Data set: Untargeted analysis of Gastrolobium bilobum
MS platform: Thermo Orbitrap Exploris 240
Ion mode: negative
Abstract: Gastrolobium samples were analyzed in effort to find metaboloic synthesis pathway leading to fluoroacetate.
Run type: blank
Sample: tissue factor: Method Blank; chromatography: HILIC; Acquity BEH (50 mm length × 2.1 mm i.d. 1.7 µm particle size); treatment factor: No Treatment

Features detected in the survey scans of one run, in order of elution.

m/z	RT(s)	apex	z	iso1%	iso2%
288.9365	155	1.7e5	-	-	-
234.8323	155	4.2e4	-	-	-
226.8011	155	4.1e4	-	-	-
189.8891	155	3.8e4	-	-	-
128.8781	155	1.1e5	-	-	-
217.8654	155	3.2e4	-	-	-
174.8649	156	8.9e4	-	-	-
159.8938	156	5.9e4	-	-	-
174.9607	156	5.5e4	-	-	-
128.9596	156	5.3e4	-	-	-
126.8810	156	1.8e5	-	-	-
178.9043	156	7.3e4	-	-	-
160.8927	156	6.2e4	-	-	-
344.9789	156	4.0e4	-	-	-
164.8955	156	2.9e4	-	-	-
464.8215	156	3.6e4	-	-	-
362.8750	156	3.5e4	-	-	-
212.8818	156	2.9e4	-	-	-
68.9959	156	1.0e5	-	-	-
176.9603	156	5.9e4	-	-	-
121.0394	156	3.2e4	-	-	-
80.0016	156	5.0e4	-	-	-
310.8576	157	9.1e4	-	-	-
79.0176	157	4.0e4	-	-	-
366.9844	157	3.9e4	-	-	-
110.9339	157	3.9e4	-	-	-
161.0456	157	3.4e4	-	-	-
190.8424	157	3.4e4	-	-	-
203.0740	157	3.3e4	-	-	-
96.0203	157	4.9e4	-	-	-
191.9463	157	4.7e4	-	-	-
486.8813	157	2.7e4	-	-	-
176.9522	157	4.1e4	-	-	-
257.9136	157	4.1e4	-	-	-
277.8767	157	3.8e4	-	-	-
147.0187	157	3.8e4	-	-	-
586.8191	157	5.7e4	-	-	-
161.8940	157	3.3e4	-	-	-
178.8652	157	2.9e4	-	-	-
182.9778	157	1.0e5	-	-	-
228.9791	157	5.7e4	-	-	-
168.9893	157	3.0e4	-	-	-
160.0377	157	3.6e4	-	-	-
135.0425	157	3.2e4	-	-	-
182.9988	158	9.9e4	-	-	-
168.8755	158	5.7e4	-	-	-
227.8943	158	5.7e4	-	-	-
146.9614	158	1.4e5	-	-	-
180.9049	158	3.7e4	-	-	-
100.9051	158	1.0e5	-	-	-
337.8762	158	5.8e4	-	-	-
170.8332	158	3.3e4	-	-	-
450.8443	158	2.2e5	-	-	-
372.9016	158	1.8e5	-	-	-
434.8713	158	1.6e5	-	-	-
146.9234	158	3.7e4	-	-	-
275.9061	158	3.7e4	-	-	-
229.0089	159	6.3e4	-	-	-
214.8799	159	3.7e4	-	-	-
648.7895	159	3.1e4	-	-	-
362.8748	159	2.8e4	-	-	-
182.9991	159	1.1e5	-	-	-
215.8685	159	5.2e4	-	-	-
145.9308	159	3.8e4	-	-	-
178.9490	159	1.1e5	-	-	-
324.8805	159	3.3e4	-	-	-
116.9285	159	2.9e4	-	-	-
502.8587	159	1.1e5	-	-	-
164.8362	159	6.5e4	-	-	-
68.9960	159	1.0e5	-	-	-
338.8596	159	3.8e4	-	-	-
160.0377	159	2.8e4	-	-	-
175.9595	160	1.4e5	-	-	-
318.8908	160	6.1e4	-	-	-
82.0285	160	4.1e4	-	-	-
232.9318	160	4.0e4	-	-	-
96.0203	160	3.7e4	-	-	-
147.0187	160	3.2e4	-	-	-
451.8465	160	3.0e4	-	-	-
310.9310	160	1.0e5	-	-	-
182.9990	160	1.0e5	-	-	-
570.8462	160	5.0e4	-	-	-
192.8903	160	5.3e4	-	-	-
135.0425	160	3.8e4	-	-	-
126.8809	160	1.6e5	-	-	-
226.9275	160	5.0e4	-	-	-
157.8721	160	4.9e4	-	-	-
289.9376	160	4.0e4	-	-	-
80.0016	160	5.6e4	-	-	-
388.8740	161	2.2e5	-	-	-
126.9050	161	4.5e4	-	-	-
79.0176	161	4.2e4	-	-	-
265.8508	161	4.1e4	-	-	-
217.8654	161	4.0e4	-	-	-
203.0738	161	3.9e4	-	-	-
394.8907	161	3.9e4	-	-	-
207.9763	161	3.3e4	-	-	-
226.8011	161	2.8e4	-	-	-
136.8721	161	2.6e4	-	-	-
160.8927	161	3.8e4	-	-	-
